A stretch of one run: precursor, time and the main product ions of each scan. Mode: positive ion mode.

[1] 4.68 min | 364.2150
| m/z | rel. int. |
|---|---|
| 347.268 | 10 |
| 347.255 | 10 |
| 347.238 | 17 |
| 347.215 | 10 |
| 347.190 | 16 |
| 347.175 | 11 |
| 347.157 | 15 |
| 347.146 | 16 |
| 346.259 | 12 |
| 346.238 | 14 |
| 346.174 | 17 |
| 303.158 | 11 |
| 289.141 | 11 |
| 277.153 | 12 |
| 236.166 | 11 |
| 207.107 | 15 |
| 207.074 | 12 |
| 180.148 | 10 |
| 179.120 | 9 |
| 161.099 | 13 |
| 149.105 | 10 |
| 149.028 | 15 |
| 147.120 | 11 |
| 137.095 | 14 |
| 123.079 | 23 |
| 113.063 | 12 |
| 112.112 | 100 |
| 109.064 | 9 |

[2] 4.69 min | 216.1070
| m/z | rel. int. |
|---|---|
| 173.117 | 11 |
| 172.112 | 100 |
| 159.105 | 5 |
| 159.096 | 3 |
| 159.080 | 2 |
| 158.097 | 24 |
| 157.102 | 3 |
| 156.094 | 3 |
| 146.099 | 2 |
| 134.102 | 2 |
| 119.087 | 2 |

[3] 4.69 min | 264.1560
| m/z | rel. int. |
|---|---|
| 247.186 | 12 |
| 246.198 | 17 |
| 246.186 | 67 |
| 219.131 | 5 |
| 219.101 | 6 |
| 218.197 | 13 |
| 218.182 | 9 |
| 204.097 | 6 |
| 202.165 | 6 |
| 183.150 | 6 |
| 183.112 | 9 |
| 182.153 | 6 |
| 178.128 | 5 |
| 149.024 | 100 |
| 148.113 | 7 |
| 144.079 | 6 |
| 134.098 | 7 |
| 121.091 | 6 |
| 121.083 | 5 |
| 121.029 | 15 |
| 120.082 | 15 |
| 119.086 | 4 |
| 117.068 | 4 |
| 115.056 | 4 |
| 107.083 | 15 |
| 107.070 | 8 |
| 93.060 | 5 |
| 81.068 | 4 |

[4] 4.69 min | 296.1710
| m/z | rel. int. |
|---|---|
| 215.128 | 12 |
| 214.123 | 100 |
| 199.099 | 22 |

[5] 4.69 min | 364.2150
| m/z | rel. int. |
|---|---|
| 364.212 | 56 |
| 347.259 | 20 |
| 347.229 | 29 |
| 347.190 | 61 |
| 346.242 | 81 |
| 346.204 | 29 |
| 346.185 | 29 |
| 328.193 | 21 |
| 323.145 | 25 |
| 307.153 | 29 |
| 304.143 | 27 |
| 282.173 | 25 |
| 277.148 | 23 |
| 263.130 | 19 |
| 254.181 | 21 |
| 201.128 | 25 |
| 177.091 | 22 |
| 151.124 | 19 |
| 149.022 | 21 |
| 135.080 | 20 |
| 124.133 | 27 |
| 123.087 | 23 |
| 123.078 | 36 |
| 114.096 | 23 |
| 112.118 | 51 |
| 112.111 | 100 |
| 109.104 | 37 |
| 109.067 | 23 |

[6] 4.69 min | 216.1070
| m/z | rel. int. |
|---|---|
| 202.112 | 4 |
| 201.113 | 5 |
| 200.085 | 4 |
| 199.122 | 4 |
| 175.088 | 3 |
| 174.098 | 4 |
| 174.090 | 3 |
| 173.114 | 17 |
| 172.112 | 100 |
| 159.109 | 3 |
| 159.099 | 5 |
| 159.081 | 3 |
| 158.098 | 30 |
| 156.092 | 3 |
| 155.078 | 3 |
| 145.086 | 4 |
| 144.083 | 4 |
| 143.087 | 2 |
| 141.076 | 2 |
| 134.099 | 9 |
| 134.078 | 3 |
| 133.098 | 3 |
| 133.078 | 3 |
| 130.063 | 4 |
| 119.082 | 3 |
| 91.059 | 5 |
| 91.052 | 4 |
| 79.056 | 3 |

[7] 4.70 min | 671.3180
| m/z | rel. int. |
|---|---|
| 491.258 | 8 |
| 490.254 | 44 |
| 472.243 | 8 |
| 432.181 | 2 |
| 385.212 | 3 |
| 252.107 | 10 |
| 251.102 | 100 |
| 240.159 | 20 |
| 233.092 | 2 |
| 222.149 | 12 |
| 194.154 | 4 |
| 151.113 | 3 |
| 146.060 | 16 |
| 120.081 | 28 |

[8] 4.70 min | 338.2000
| m/z | rel. int. |
|---|---|
| 322.144 | 3 |
| 321.164 | 6 |
| 320.259 | 4 |
| 320.239 | 3 |
| 320.171 | 3 |
| 293.237 | 3 |
| 293.170 | 6 |
| 278.211 | 3 |
| 251.173 | 4 |
| 251.161 | 12 |
| 238.146 | 3 |
| 193.177 | 7 |
| 193.089 | 3 |
| 192.175 | 100 |
| 179.108 | 3 |
| 169.100 | 3 |
| 152.145 | 16 |
| 123.078 | 3 |
| 112.112 | 69 |
| 110.100 | 13 |
| 110.094 | 12 |
| 109.104 | 3 |
| 109.066 | 6 |
| 107.087 | 5 |
| 101.062 | 7 |
| 95.087 | 3 |
| 93.069 | 3 |
| 83.086 | 3 |

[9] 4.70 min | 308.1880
| m/z | rel. int. |
|---|---|
| 308.186 | 9 |
| 291.250 | 6 |
| 291.215 | 9 |
| 290.204 | 8 |
| 290.188 | 8 |
| 290.171 | 13 |
| 262.185 | 10 |
| 251.132 | 7 |
| 234.113 | 15 |
| 227.132 | 5 |
| 208.132 | 11 |
| 206.124 | 5 |
| 197.140 | 6 |
| 190.122 | 15 |
| 173.144 | 5 |
| 163.079 | 6 |
| 160.112 | 6 |
| 149.100 | 6 |
| 147.120 | 13 |
| 133.103 | 9 |
| 125.104 | 6 |
| 123.081 | 24 |
| 121.104 | 7 |
| 119.089 | 6 |
| 112.113 | 100 |
| 109.065 | 6 |
| 107.084 | 6 |
| 95.088 | 6 |

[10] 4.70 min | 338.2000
| m/z | rel. int. |
|---|---|
| 321.232 | 4 |
| 321.183 | 5 |
| 321.168 | 3 |
| 320.217 | 5 |
| 293.176 | 13 |
| 279.116 | 3 |
| 278.208 | 3 |
| 258.113 | 6 |
| 251.161 | 23 |
| 227.132 | 4 |
| 194.087 | 3 |
| 193.177 | 9 |
| 192.175 | 82 |
| 175.113 | 3 |
| 169.085 | 6 |
| 152.150 | 8 |
| 152.139 | 7 |
| 123.088 | 4 |
| 123.079 | 4 |
| 121.107 | 4 |
| 119.084 | 3 |
| 113.116 | 7 |
| 112.113 | 100 |
| 111.040 | 3 |
| 110.098 | 18 |
| 109.067 | 6 |
| 100.116 | 3 |
| 83.085 | 7 |

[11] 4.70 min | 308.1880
| m/z | rel. int. |
|---|---|
| 308.184 | 15 |
| 291.222 | 7 |
| 291.162 | 8 |
| 290.255 | 8 |
| 290.226 | 9 |
| 290.212 | 10 |
| 290.181 | 22 |
| 262.221 | 6 |
| 262.188 | 10 |
| 251.126 | 15 |
| 251.090 | 12 |
| 234.120 | 7 |
| 226.146 | 11 |
| 206.123 | 7 |
| 179.070 | 7 |
| 173.100 | 8 |
| 162.128 | 8 |
| 155.104 | 8 |
| 149.103 | 8 |
| 147.117 | 15 |
| 139.079 | 9 |
| 133.104 | 8 |
| 123.080 | 7 |
| 121.102 | 10 |
| 119.086 | 12 |
| 112.113 | 100 |
| 107.081 | 6 |
| 83.085 | 8 |

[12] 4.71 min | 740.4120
| m/z | rel. int. |
|---|---|
| 740.422 | 100 |
| 560.350 | 5 |
| 559.350 | 17 |
| 541.340 | 1 |
| 474.242 | 1 |
| 473.241 | 4 |
| 292.165 | 2 |
| 268.191 | 2 |
| 222.187 | 1 |
| 147.114 | 1 |
| 146.062 | 3 |

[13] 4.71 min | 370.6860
| m/z | rel. int. |
|---|---|
| 289.167 | 3 |
| 245.126 | 4 |
| 226.130 | 3 |
| 222.189 | 9 |
| 198.153 | 7 |
| 173.092 | 7 |
| 165.055 | 8 |
| 151.114 | 6 |
| 150.101 | 5 |
| 147.112 | 10 |
| 147.066 | 4 |
| 147.058 | 4 |
| 146.061 | 100 |
| 136.076 | 14 |
| 135.066 | 10 |
| 134.095 | 4 |
| 133.098 | 8 |
| 130.085 | 10 |
| 129.102 | 7 |
| 123.044 | 4 |
| 120.084 | 9 |
| 118.065 | 24 |
| 112.113 | 12 |
| 105.068 | 4 |
| 97.066 | 4 |
| 91.053 | 13 |
| 84.079 | 4 |
| 72.083 | 13 |

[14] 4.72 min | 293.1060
| m/z | rel. int. |
|---|---|
| 276.205 | 100 |
| 275.222 | 27 |
| 275.130 | 54 |
| 248.203 | 32 |
| 247.131 | 24 |
| 221.121 | 21 |
| 205.121 | 49 |
| 196.043 | 20 |
| 193.130 | 24 |
| 179.070 | 23 |
| 161.095 | 25 |
| 159.118 | 22 |
| 155.044 | 20 |
| 151.120 | 20 |
| 145.096 | 26 |
| 133.073 | 28 |
| 125.104 | 33 |
| 123.098 | 31 |
| 122.098 | 33 |
| 117.072 | 21 |
| 112.118 | 42 |
| 112.108 | 32 |
| 109.103 | 26 |
| 109.068 | 23 |
| 106.073 | 24 |
| 100.080 | 20 |
| 95.088 | 23 |
| 94.067 | 22 |

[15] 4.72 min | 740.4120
| m/z | rel. int. |
|---|---|
| 740.422 | 100 |
| 722.407 | 1 |
| 722.350 | 1 |
| 560.354 | 5 |
| 559.348 | 16 |
| 474.246 | 1 |
| 473.241 | 4 |
| 292.173 | 2 |
| 292.161 | 1 |
| 274.158 | 1 |
| 268.188 | 1 |
| 265.146 | 1 |
| 250.186 | 1 |
| 173.092 | 1 |
| 146.066 | 1 |
| 146.059 | 2 |

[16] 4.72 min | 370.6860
| m/z | rel. int. |
|---|---|
| 352.241 | 7 |
| 270.185 | 7 |
| 252.157 | 10 |
| 245.143 | 10 |
| 235.147 | 8 |
| 227.129 | 7 |
| 222.184 | 10 |
| 222.121 | 7 |
| 198.155 | 13 |
| 198.144 | 9 |
| 180.137 | 12 |
| 151.118 | 12 |
| 147.119 | 9 |
| 147.110 | 7 |
| 147.063 | 9 |
| 146.061 | 100 |
| 138.092 | 9 |
| 136.077 | 18 |
| 135.073 | 18 |
| 135.064 | 8 |
| 133.101 | 10 |
| 130.088 | 12 |
| 123.045 | 8 |
| 118.066 | 29 |
| 112.113 | 30 |
| 91.055 | 7 |
| 84.082 | 13 |
| 72.079 | 11 |

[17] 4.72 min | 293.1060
| m/z | rel. int. |
|---|---|
| 276.233 | 42 |
| 276.193 | 100 |
| 275.212 | 62 |
| 275.124 | 37 |
| 265.143 | 35 |
| 248.202 | 29 |
| 247.132 | 59 |
| 231.136 | 42 |
| 229.147 | 24 |
| 223.195 | 24 |
| 222.185 | 25 |
| 211.141 | 24 |
| 205.120 | 76 |
| 161.105 | 28 |
| 159.123 | 29 |
| 152.121 | 33 |
| 145.075 | 28 |
| 137.094 | 29 |
| 134.100 | 24 |
| 133.103 | 35 |
| 123.085 | 51 |
| 121.065 | 37 |
| 119.089 | 31 |
| 112.118 | 70 |
| 105.071 | 35 |
| 96.083 | 29 |
| 95.054 | 25 |
| 83.091 | 37 |

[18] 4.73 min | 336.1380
| m/z | rel. int. |
|---|---|
| 319.241 | 16 |
| 319.163 | 10 |
| 319.148 | 7 |
| 301.233 | 8 |
| 291.135 | 6 |
| 278.209 | 7 |
| 277.116 | 6 |
| 277.102 | 11 |
| 255.092 | 6 |
| 249.122 | 7 |
| 249.109 | 19 |
| 194.155 | 6 |
| 193.082 | 10 |
| 151.117 | 12 |
| 151.110 | 6 |
| 146.101 | 6 |
| 146.058 | 8 |
| 136.077 | 11 |
| 133.101 | 12 |
| 123.080 | 9 |
| 121.084 | 7 |
| 120.081 | 100 |
| 119.089 | 7 |
| 118.065 | 6 |
| 112.116 | 10 |
| 105.072 | 12 |
| 103.056 | 11 |
| 91.054 | 17 |

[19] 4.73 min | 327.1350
| m/z | rel. int. |
|---|---|
| 310.189 | 7 |
| 309.201 | 9 |
| 292.184 | 6 |
| 269.177 | 8 |
| 267.157 | 8 |
| 246.158 | 9 |
| 245.204 | 6 |
| 179.112 | 8 |
| 159.102 | 8 |
| 136.079 | 9 |
| 135.080 | 6 |
| 133.103 | 27 |
| 121.106 | 9 |
| 121.090 | 8 |
| 120.081 | 100 |
| 118.064 | 10 |
| 115.074 | 9 |
| 114.091 | 6 |
| 112.114 | 20 |
| 109.097 | 6 |
| 107.089 | 13 |
| 105.074 | 10 |
| 105.068 | 10 |
| 103.061 | 7 |
| 103.056 | 26 |
| 97.068 | 6 |
| 91.054 | 12 |
| 79.054 | 9 |

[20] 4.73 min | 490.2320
| m/z | rel. int. |
|---|---|
| 473.305 | 5 |
| 473.272 | 5 |
| 473.241 | 5 |
| 472.326 | 7 |
| 472.262 | 12 |
| 472.229 | 6 |
| 367.825 | 6 |
| 350.168 | 5 |
| 333.193 | 6 |
| 315.201 | 5 |
| 252.109 | 6 |
| 251.105 | 18 |
| 222.148 | 11 |
| 221.062 | 6 |
| 194.163 | 11 |
| 194.150 | 7 |
| 155.080 | 5 |
| 151.112 | 18 |
| 147.087 | 7 |
| 146.066 | 20 |
| 146.058 | 20 |
| 133.101 | 14 |
| 123.082 | 5 |
| 121.084 | 9 |
| 120.081 | 100 |
| 112.114 | 10 |
| 103.053 | 6 |
| 90.056 | 6 |

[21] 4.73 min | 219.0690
| m/z | rel. int. |
|---|---|
| 186.109 | 20 |
| 173.098 | 17 |
| 163.073 | 18 |
| 161.098 | 21 |
| 149.097 | 20 |
| 149.030 | 18 |
| 146.096 | 33 |
| 145.105 | 19 |
| 141.077 | 18 |
| 138.058 | 100 |
| 137.110 | 40 |
| 133.100 | 20 |
| 132.085 | 33 |
| 131.082 | 58 |
| 120.080 | 18 |
| 120.053 | 30 |
| 120.043 | 75 |
| 119.090 | 19 |
| 117.056 | 20 |
| 115.050 | 19 |
| 108.088 | 22 |
| 106.067 | 20 |
| 105.072 | 25 |
| 105.065 | 20 |
| 95.085 | 18 |
| 92.048 | 17 |
| 91.065 | 25 |
| 91.056 | 22 |

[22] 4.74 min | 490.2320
| m/z | rel. int. |
|---|---|
| 473.296 | 15 |
| 473.236 | 19 |
| 472.299 | 28 |
| 472.261 | 22 |
| 472.238 | 30 |
| 447.267 | 18 |
| 391.220 | 20 |
| 347.181 | 18 |
| 307.159 | 14 |
| 307.147 | 31 |
| 300.197 | 14 |
| 287.136 | 14 |
| 277.190 | 19 |
| 251.104 | 39 |
| 240.160 | 21 |
| 209.094 | 17 |
| 194.165 | 25 |
| 194.153 | 14 |
| 184.070 | 14 |
| 146.057 | 37 |
| 139.077 | 14 |
| 133.102 | 38 |
| 123.082 | 20 |
| 121.087 | 21 |
| 120.090 | 22 |
| 120.081 | 100 |
| 114.055 | 16 |
| 93.073 | 16 |

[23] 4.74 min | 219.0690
| m/z | rel. int. |
|---|---|
| 186.105 | 14 |
| 173.120 | 18 |
| 173.102 | 18 |
| 147.107 | 14 |
| 147.089 | 15 |
| 146.106 | 16 |
| 146.094 | 18 |
| 145.101 | 19 |
| 144.089 | 16 |
| 143.082 | 28 |
| 138.127 | 13 |
| 138.065 | 20 |
| 138.056 | 100 |
| 137.106 | 16 |
| 136.092 | 13 |
| 129.069 | 20 |
| 121.107 | 17 |
| 121.087 | 14 |
| 120.087 | 19 |
| 120.049 | 27 |
| 120.042 | 43 |
| 115.056 | 19 |
| 108.084 | 19 |
| 106.075 | 15 |
| 105.068 | 38 |
| 96.081 | 13 |
| 91.054 | 13 |
| 77.039 | 16 |

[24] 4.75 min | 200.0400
| m/z | rel. int. |
|---|---|
| 186.119 | 5 |
| 185.119 | 63 |
| 184.112 | 100 |
| 173.080 | 3 |
| 172.077 | 42 |
| 157.099 | 5 |
| 157.088 | 16 |
| 157.080 | 5 |
| 156.081 | 48 |
| 155.068 | 2 |
| 154.073 | 8 |
| 154.065 | 36 |
| 145.090 | 2 |
| 143.088 | 2 |
| 129.071 | 4 |
| 128.059 | 5 |
| 127.056 | 6 |
| 122.032 | 4 |
| 122.023 | 5 |
| 115.059 | 2 |
| 104.051 | 2 |
| 103.052 | 3 |
| 94.036 | 3 |
| 78.034 | 8 |

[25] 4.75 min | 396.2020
| m/z | rel. int. |
|---|---|
| 379.258 | 10 |
| 379.198 | 17 |
| 378.264 | 25 |
| 378.220 | 13 |
| 354.216 | 17 |
| 351.176 | 10 |
| 338.235 | 10 |
| 337.163 | 12 |
| 335.180 | 15 |
| 325.207 | 11 |
| 314.171 | 20 |
| 314.161 | 19 |
| 272.135 | 20 |
| 251.098 | 11 |
| 247.189 | 17 |
| 247.174 | 12 |
| 245.129 | 12 |
| 235.177 | 10 |
| 175.105 | 9 |
| 165.113 | 10 |
| 165.100 | 16 |
| 162.059 | 24 |
| 152.108 | 13 |
| 142.090 | 10 |
| 138.092 | 22 |
| 121.102 | 18 |
| 112.113 | 100 |
| 97.071 | 9 |

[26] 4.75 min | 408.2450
| m/z | rel. int. |
|---|---|
| 391.266 | 100 |
| 391.216 | 15 |
| 391.174 | 14 |
| 391.157 | 17 |
| 390.278 | 17 |
| 390.261 | 80 |
| 390.190 | 15 |
| 377.251 | 19 |
| 373.262 | 17 |
| 349.170 | 15 |
| 347.186 | 18 |
| 307.188 | 26 |
| 295.109 | 14 |
| 286.119 | 18 |
| 280.154 | 16 |
| 265.109 | 18 |
| 263.119 | 17 |
| 251.130 | 25 |
| 237.120 | 17 |
| 193.097 | 17 |
| 176.111 | 19 |
| 174.138 | 14 |
| 149.091 | 14 |
| 139.076 | 20 |
| 125.097 | 15 |
| 123.082 | 29 |
| 112.119 | 39 |
| 112.113 | 44 |

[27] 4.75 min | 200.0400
| m/z | rel. int. |
|---|---|
| 186.127 | 6 |
| 186.117 | 8 |
| 185.120 | 54 |
| 184.112 | 100 |
| 173.080 | 4 |
| 172.077 | 74 |
| 171.090 | 3 |
| 158.099 | 6 |
| 157.087 | 23 |
| 156.081 | 100 |
| 155.075 | 6 |
| 155.065 | 6 |
| 154.066 | 73 |
| 132.080 | 3 |
| 131.078 | 3 |
| 130.080 | 3 |
| 129.070 | 12 |
| 128.067 | 10 |
| 128.059 | 6 |
| 127.054 | 12 |
| 122.024 | 9 |
| 117.078 | 5 |
| 117.068 | 4 |
| 115.055 | 3 |
| 104.049 | 4 |
| 103.055 | 9 |
| 94.031 | 4 |
| 78.034 | 10 |

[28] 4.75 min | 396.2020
| m/z | rel. int. |
|---|---|
| 396.207 | 89 |
| 379.264 | 32 |
| 378.271 | 43 |
| 378.250 | 14 |
| 354.217 | 43 |
| 339.254 | 16 |
| 315.160 | 14 |
| 314.151 | 44 |
| 314.139 | 14 |
| 273.142 | 15 |
| 272.140 | 28 |
| 267.165 | 14 |
| 253.154 | 13 |
| 247.185 | 48 |
| 235.184 | 20 |
| 209.142 | 15 |
| 198.161 | 13 |
| 179.110 | 15 |
| 165.102 | 24 |
| 162.057 | 21 |
| 153.102 | 22 |
| 149.109 | 17 |
| 143.099 | 14 |
| 139.095 | 14 |
| 138.092 | 25 |
| 123.086 | 18 |
| 112.114 | 100 |
| 112.105 | 17 |

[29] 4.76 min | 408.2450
| m/z | rel. int. |
|---|---|
| 391.264 | 34 |
| 391.171 | 22 |
| 390.267 | 100 |
| 390.254 | 33 |
| 390.232 | 27 |
| 390.189 | 18 |
| 372.252 | 20 |
| 367.214 | 21 |
| 351.186 | 30 |
| 350.221 | 22 |
| 348.236 | 22 |
| 321.171 | 21 |
| 313.182 | 21 |
| 307.194 | 19 |
| 286.121 | 47 |
| 277.139 | 16 |
| 273.148 | 19 |
| 266.139 | 16 |
| 204.139 | 19 |
| 153.081 | 19 |
| 151.119 | 18 |
| 135.084 | 38 |
| 123.081 | 29 |
| 121.106 | 35 |
| 112.118 | 18 |
| 112.111 | 86 |
| 109.064 | 18 |
| 105.072 | 22 |

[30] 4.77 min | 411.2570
| m/z | rel. int. |
|---|---|
| 411.263 | 63 |
| 394.279 | 33 |
| 394.238 | 18 |
| 394.218 | 19 |
| 393.273 | 38 |
| 354.225 | 15 |
| 351.273 | 16 |
| 351.213 | 17 |
| 323.187 | 16 |
| 267.152 | 21 |
| 213.136 | 22 |
| 212.131 | 86 |
| 210.152 | 29 |
| 183.139 | 55 |
| 165.135 | 29 |
| 165.125 | 28 |
| 130.058 | 28 |
| 130.048 | 24 |
| 125.096 | 22 |
| 123.128 | 16 |
| 123.118 | 90 |
| 123.082 | 45 |
| 119.088 | 19 |
| 114.090 | 55 |
| 112.113 | 100 |
| 109.069 | 19 |
| 107.089 | 66 |
| 100.118 | 24 |

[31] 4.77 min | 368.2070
| m/z | rel. int. |
|---|---|
| 351.227 | 11 |
| 351.174 | 11 |
| 350.269 | 13 |
| 350.236 | 14 |
| 350.225 | 10 |
| 307.198 | 14 |
| 292.188 | 8 |
| 286.113 | 17 |
| 281.173 | 12 |
| 240.139 | 12 |
| 215.112 | 7 |
| 200.106 | 8 |
| 187.122 | 7 |
| 182.121 | 11 |
| 180.104 | 8 |
| 169.094 | 8 |
| 163.110 | 8 |
| 154.127 | 16 |
| 139.077 | 10 |
| 137.081 | 14 |
| 136.081 | 11 |
| 130.050 | 12 |
| 126.124 | 8 |
| 123.085 | 11 |
| 123.078 | 17 |
| 121.100 | 7 |
| 115.074 | 8 |
| 112.113 | 100 |

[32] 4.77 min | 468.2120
| m/z | rel. int. |
|---|---|
| 468.206 | 5 |
| 451.299 | 2 |
| 451.271 | 3 |
| 450.285 | 3 |
| 450.243 | 2 |
| 439.781 | 2 |
| 432.329 | 3 |
| 396.248 | 2 |
| 381.218 | 2 |
| 376.189 | 2 |
| 309.125 | 2 |
| 297.229 | 2 |
| 268.220 | 3 |
| 221.120 | 2 |
| 220.195 | 3 |
| 220.183 | 3 |
| 212.124 | 2 |
| 211.106 | 3 |
| 210.157 | 4 |
| 210.145 | 3 |
| 185.081 | 3 |
| 184.074 | 100 |
| 125.002 | 3 |
| 114.094 | 4 |
| 112.114 | 9 |
| 110.078 | 4 |
| 104.114 | 2 |
| 86.099 | 4 |

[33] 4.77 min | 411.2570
| m/z | rel. int. |
|---|---|
| 394.281 | 31 |
| 394.263 | 14 |
| 394.243 | 14 |
| 393.268 | 20 |
| 393.184 | 17 |
| 353.205 | 23 |
| 284.107 | 12 |
| 213.197 | 15 |
| 212.125 | 26 |
| 210.150 | 26 |
| 202.127 | 13 |
| 183.141 | 18 |
| 165.138 | 17 |
| 165.127 | 34 |
| 154.131 | 20 |
| 136.114 | 14 |
| 135.120 | 21 |
| 130.049 | 19 |
| 123.118 | 61 |
| 123.082 | 40 |
| 121.099 | 13 |
| 114.092 | 54 |
| 112.112 | 100 |
| 112.072 | 17 |
| 107.097 | 19 |
| 107.086 | 39 |
| 98.061 | 12 |
| 97.080 | 13 |

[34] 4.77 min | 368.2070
| m/z | rel. int. |
|---|---|
| 368.209 | 100 |
| 353.149 | 10 |
| 351.171 | 15 |
| 350.269 | 13 |
| 350.233 | 34 |
| 350.209 | 13 |
| 332.222 | 16 |
| 322.208 | 11 |
| 311.142 | 16 |
| 286.148 | 12 |
| 286.107 | 12 |
| 268.152 | 16 |
| 249.120 | 10 |
| 233.167 | 12 |
| 214.129 | 13 |
| 210.151 | 10 |
| 197.075 | 19 |
| 195.103 | 15 |
| 155.102 | 11 |
| 154.124 | 15 |
| 146.099 | 16 |
| 137.095 | 14 |
| 137.079 | 13 |
| 136.080 | 39 |
| 123.082 | 53 |
| 116.079 | 10 |
| 112.112 | 79 |
| 100.118 | 13 |

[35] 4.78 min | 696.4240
| m/z | rel. int. |
|---|---|
| 696.417 | 8 |
| 680.434 | 5 |
| 680.412 | 4 |
| 680.394 | 2 |
| 679.413 | 32 |
| 679.358 | 2 |
| 635.386 | 2 |
| 598.300 | 2 |
| 481.665 | 2 |
| 439.173 | 2 |
| 353.216 | 5 |
| 309.194 | 4 |
| 265.175 | 5 |
| 265.160 | 3 |
| 221.144 | 7 |
| 221.133 | 6 |
| 219.118 | 3 |
| 204.087 | 2 |
| 178.115 | 2 |
| 177.119 | 10 |
| 177.111 | 36 |
| 175.099 | 5 |
| 134.089 | 3 |
| 133.086 | 100 |
| 131.071 | 8 |
| 89.061 | 33 |
| 87.045 | 5 |

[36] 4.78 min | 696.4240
| m/z | rel. int. |
|---|---|
| 696.432 | 17 |
| 680.421 | 9 |
| 679.434 | 10 |
| 679.411 | 33 |
| 635.383 | 2 |
| 398.281 | 2 |
| 397.245 | 4 |
| 309.190 | 4 |
| 265.169 | 6 |
| 265.159 | 2 |
| 223.157 | 2 |
| 221.142 | 9 |
| 178.121 | 2 |
| 177.114 | 39 |
| 175.101 | 4 |
| 134.090 | 6 |
| 133.087 | 100 |
| 131.069 | 4 |
| 89.060 | 31 |
| 87.044 | 4 |

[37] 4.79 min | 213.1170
| m/z | rel. int. |
|---|---|
| 199.103 | 76 |
| 198.093 | 56 |
| 172.093 | 19 |
| 170.090 | 19 |
| 168.079 | 28 |
| 142.083 | 29 |
| 141.071 | 35 |
| 117.070 | 25 |
| 115.049 | 21 |
| 107.095 | 28 |
| 107.086 | 62 |
| 106.074 | 19 |
| 105.076 | 31 |
| 98.069 | 21 |
| 97.104 | 19 |
| 97.100 | 60 |
| 97.067 | 28 |
| 95.086 | 32 |
| 93.070 | 29 |
| 91.054 | 28 |
| 83.089 | 56 |
| 83.084 | 32 |
| 81.070 | 100 |
| 79.055 | 73 |
| 71.048 | 28 |
| 69.069 | 21 |
| 67.055 | 24 |
| 55.055 | 30 |

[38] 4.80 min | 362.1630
| m/z | rel. int. |
|---|---|
| 345.257 | 67 |
| 345.221 | 43 |
| 344.251 | 36 |
| 344.230 | 70 |
| 344.215 | 43 |
| 321.136 | 32 |
| 316.237 | 55 |
| 282.090 | 34 |
| 280.160 | 100 |
| 275.152 | 31 |
| 263.156 | 31 |
| 263.138 | 38 |
| 262.149 | 26 |
| 234.147 | 54 |
| 232.208 | 74 |
| 226.166 | 33 |
| 220.135 | 26 |
| 218.153 | 44 |
| 192.147 | 27 |
| 185.137 | 30 |
| 176.110 | 26 |
| 150.093 | 28 |
| 134.100 | 31 |
| 125.096 | 37 |
| 123.084 | 65 |
| 112.117 | 74 |
| 110.100 | 36 |
| 83.088 | 28 |

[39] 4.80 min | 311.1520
| m/z | rel. int. |
|---|---|
| 293.238 | 17 |
| 276.215 | 16 |
| 275.206 | 15 |
| 253.141 | 83 |
| 249.149 | 13 |
| 234.148 | 17 |
| 230.123 | 17 |
| 230.112 | 12 |
| 228.159 | 14 |
| 228.145 | 17 |
| 219.112 | 13 |
| 212.138 | 18 |
| 212.127 | 83 |
| 197.122 | 19 |
| 194.129 | 15 |
| 193.150 | 14 |
| 192.141 | 15 |
| 183.102 | 29 |
| 175.127 | 14 |
| 148.092 | 18 |
| 131.087 | 15 |
| 130.054 | 22 |
| 130.046 | 34 |
| 123.081 | 18 |
| 121.100 | 21 |
| 112.112 | 100 |
| 112.040 | 60 |
| 109.073 | 25 |

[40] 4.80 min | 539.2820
| m/z | rel. int. |
|---|---|
| 530.812 | 18 |
| 523.385 | 100 |
| 522.402 | 35 |
| 522.301 | 28 |
| 521.339 | 25 |
| 505.369 | 15 |
| 443.338 | 17 |
| 415.740 | 18 |
| 413.348 | 34 |
| 410.311 | 47 |
| 398.209 | 19 |
| 396.322 | 43 |
| 392.287 | 17 |
| 391.369 | 16 |
| 357.289 | 16 |
| 341.251 | 43 |
| 340.264 | 29 |
| 311.176 | 16 |
| 300.268 | 33 |
| 283.250 | 23 |
| 266.212 | 38 |
| 241.157 | 27 |
| 239.148 | 16 |
| 227.179 | 25 |
| 210.151 | 32 |
| 114.094 | 32 |
| 112.115 | 16 |
| 102.070 | 20 |

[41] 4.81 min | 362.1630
| m/z | rel. int. |
|---|---|
| 362.165 | 46 |
| 345.249 | 28 |
| 345.221 | 48 |
| 344.261 | 45 |
| 344.240 | 36 |
| 344.225 | 90 |
| 305.132 | 34 |
| 280.173 | 100 |
| 280.151 | 54 |
| 275.124 | 30 |
| 262.143 | 30 |
| 261.161 | 34 |
| 253.147 | 27 |
| 252.163 | 33 |
| 247.136 | 26 |
| 246.148 | 27 |
| 234.156 | 32 |
| 234.141 | 32 |
| 232.209 | 38 |
| 219.124 | 31 |
| 193.126 | 31 |
| 190.129 | 38 |
| 176.152 | 45 |
| 164.112 | 33 |
| 152.111 | 34 |
| 134.096 | 30 |
| 123.081 | 43 |
| 112.115 | 80 |

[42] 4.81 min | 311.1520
| m/z | rel. int. |
|---|---|
| 294.236 | 27 |
| 293.225 | 28 |
| 293.177 | 24 |
| 275.212 | 35 |
| 253.144 | 84 |
| 253.132 | 20 |
| 251.160 | 15 |
| 230.139 | 18 |
| 230.127 | 17 |
| 229.126 | 18 |
| 224.174 | 22 |
| 212.130 | 80 |
| 211.153 | 16 |
| 197.114 | 39 |
| 194.117 | 21 |
| 184.120 | 16 |
| 176.113 | 15 |
| 139.078 | 37 |
| 138.137 | 21 |
| 136.115 | 20 |
| 130.050 | 74 |
| 123.084 | 27 |
| 121.104 | 30 |
| 112.113 | 100 |
| 112.039 | 46 |
| 109.101 | 20 |
| 107.087 | 15 |
| 91.052 | 20 |

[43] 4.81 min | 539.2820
| m/z | rel. int. |
|---|---|
| 523.386 | 100 |
| 522.398 | 15 |
| 522.340 | 22 |
| 522.293 | 36 |
| 521.324 | 20 |
| 521.287 | 15 |
| 451.206 | 16 |
| 410.314 | 24 |
| 410.293 | 26 |
| 396.323 | 18 |
| 392.289 | 33 |
| 341.251 | 14 |
| 341.240 | 15 |
| 340.263 | 40 |
| 321.267 | 16 |
| 300.270 | 29 |
| 283.238 | 24 |
| 266.212 | 30 |
| 241.159 | 17 |
| 227.184 | 14 |
| 224.130 | 14 |
| 210.155 | 47 |
| 126.135 | 15 |
| 114.097 | 14 |
| 114.091 | 46 |
| 114.053 | 18 |
| 112.112 | 18 |
| 83.091 | 16 |

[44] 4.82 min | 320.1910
| m/z | rel. int. |
|---|---|
| 303.244 | 14 |
| 302.252 | 7 |
| 302.212 | 9 |
| 274.219 | 8 |
| 263.130 | 8 |
| 261.115 | 5 |
| 238.148 | 10 |
| 221.166 | 6 |
| 216.174 | 8 |
| 204.141 | 6 |
| 178.123 | 16 |
| 176.109 | 6 |
| 161.100 | 7 |
| 160.112 | 6 |
| 149.098 | 100 |
| 148.112 | 7 |
| 133.102 | 15 |
| 123.085 | 16 |
| 121.104 | 6 |
| 121.096 | 6 |
| 119.086 | 8 |
| 112.116 | 10 |
| 109.069 | 6 |
| 107.087 | 27 |
| 105.069 | 13 |
| 93.071 | 11 |
| 91.054 | 11 |
| 83.086 | 5 |

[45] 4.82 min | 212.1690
| m/z | rel. int. |
|---|---|
| 198.097 | 11 |
| 197.120 | 44 |
| 197.078 | 12 |
| 196.111 | 58 |
| 183.083 | 24 |
| 181.091 | 13 |
| 180.089 | 12 |
| 178.085 | 20 |
| 171.112 | 26 |
| 167.061 | 11 |
| 157.102 | 11 |
| 156.091 | 10 |
| 155.079 | 13 |
| 153.065 | 17 |
| 143.058 | 10 |
| 142.079 | 39 |
| 141.079 | 12 |
| 130.122 | 100 |
| 128.065 | 10 |
| 121.086 | 11 |
| 97.102 | 11 |
| 96.081 | 11 |
| 95.097 | 26 |
| 95.085 | 75 |
| 91.057 | 14 |
| 83.086 | 35 |
| 67.054 | 12 |
| 55.057 | 12 |

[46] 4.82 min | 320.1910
| m/z | rel. int. |
|---|---|
| 304.229 | 19 |
| 303.245 | 52 |
| 303.206 | 27 |
| 302.245 | 20 |
| 302.214 | 32 |
| 274.220 | 14 |
| 263.125 | 19 |
| 230.190 | 16 |
| 222.149 | 24 |
| 221.167 | 50 |
| 216.173 | 23 |
| 178.130 | 16 |
| 161.098 | 37 |
| 152.146 | 26 |
| 150.136 | 18 |
| 149.098 | 100 |
| 148.077 | 18 |
| 138.097 | 16 |
| 136.110 | 33 |
| 135.080 | 20 |
| 133.103 | 22 |
| 123.090 | 20 |
| 123.084 | 25 |
| 119.088 | 20 |
| 112.114 | 27 |
| 107.088 | 20 |
| 105.069 | 20 |
| 91.061 | 18 |

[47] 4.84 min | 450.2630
| m/z | rel. int. |
|---|---|
| 433.276 | 100 |
| 433.254 | 32 |
| 433.215 | 21 |
| 432.280 | 38 |
| 432.266 | 94 |
| 418.256 | 19 |
| 393.170 | 26 |
| 391.265 | 20 |
| 391.245 | 38 |
| 387.271 | 23 |
| 350.191 | 20 |
| 294.179 | 22 |
| 293.236 | 28 |
| 277.154 | 20 |
| 267.168 | 27 |
| 265.117 | 31 |
| 257.161 | 22 |
| 239.095 | 19 |
| 223.147 | 19 |
| 191.118 | 22 |
| 179.118 | 20 |
| 151.133 | 21 |
| 146.106 | 22 |
| 145.102 | 20 |
| 137.100 | 20 |
| 134.102 | 22 |
| 123.084 | 27 |
| 112.114 | 90 |

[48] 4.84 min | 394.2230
| m/z | rel. int. |
|---|---|
| 394.221 | 57 |
| 377.266 | 17 |
| 377.247 | 45 |
| 377.204 | 26 |
| 377.188 | 22 |
| 377.163 | 27 |
| 376.241 | 26 |
| 335.115 | 23 |
| 334.241 | 25 |
| 333.213 | 31 |
| 307.186 | 31 |
| 307.163 | 27 |
| 307.144 | 19 |
| 251.089 | 41 |
| 247.128 | 26 |
| 239.146 | 20 |
| 224.167 | 33 |
| 194.125 | 18 |
| 177.111 | 19 |
| 169.086 | 18 |
| 137.095 | 19 |
| 127.101 | 17 |
| 123.078 | 17 |
| 119.087 | 17 |
| 112.119 | 44 |
| 112.112 | 100 |
| 109.064 | 28 |
| 83.087 | 17 |

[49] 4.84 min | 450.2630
| m/z | rel. int. |
|---|---|
| 442.138 | 25 |
| 441.127 | 45 |
| 434.248 | 36 |
| 433.320 | 38 |
| 433.267 | 67 |
| 433.232 | 60 |
| 432.324 | 27 |
| 432.296 | 49 |
| 432.277 | 85 |
| 432.255 | 38 |
| 397.259 | 25 |
| 393.167 | 37 |
| 393.154 | 24 |
| 368.199 | 32 |
| 349.201 | 27 |
| 334.195 | 28 |
| 319.203 | 30 |
| 316.155 | 25 |
| 294.182 | 30 |
| 275.172 | 50 |
| 215.138 | 30 |
| 194.168 | 30 |
| 192.143 | 31 |
| 179.120 | 32 |
| 124.115 | 31 |
| 123.079 | 35 |
| 120.095 | 28 |
| 112.114 | 100 |

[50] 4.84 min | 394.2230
| m/z | rel. int. |
|---|---|
| 377.284 | 9 |
| 377.238 | 10 |
| 377.219 | 13 |
| 377.204 | 12 |
| 377.186 | 13 |
| 376.287 | 15 |
| 376.256 | 32 |
| 337.126 | 8 |
| 336.130 | 8 |
| 307.153 | 23 |
| 295.176 | 9 |
| 293.171 | 10 |
| 279.123 | 10 |
| 278.168 | 10 |
| 263.750 | 9 |
| 251.088 | 17 |
| 247.121 | 8 |
| 231.141 | 8 |
| 223.123 | 10 |
| 208.138 | 9 |
| 182.163 | 10 |
| 179.111 | 8 |
| 164.106 | 13 |
| 123.084 | 20 |
| 121.098 | 9 |
| 113.116 | 15 |
| 112.112 | 100 |
| 98.103 | 13 |

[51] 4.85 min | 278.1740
| m/z | rel. int. |
|---|---|
| 261.202 | 6 |
| 260.202 | 41 |
| 242.193 | 2 |
| 233.210 | 11 |
| 232.207 | 100 |
| 201.047 | 39 |
| 197.129 | 35 |
| 190.162 | 12 |
| 176.146 | 3 |
| 162.130 | 9 |
| 161.122 | 2 |
| 148.119 | 6 |
| 148.111 | 12 |
| 134.098 | 8 |
| 122.096 | 13 |
| 121.097 | 10 |
| 121.088 | 24 |
| 120.083 | 2 |
| 113.068 | 2 |
| 97.076 | 6 |

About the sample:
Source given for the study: cover crops
Preparation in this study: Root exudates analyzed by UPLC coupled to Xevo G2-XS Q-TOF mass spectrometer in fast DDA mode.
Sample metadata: material: root exudate
Title: CoverCrop RootExudates LCMS/MS DDA
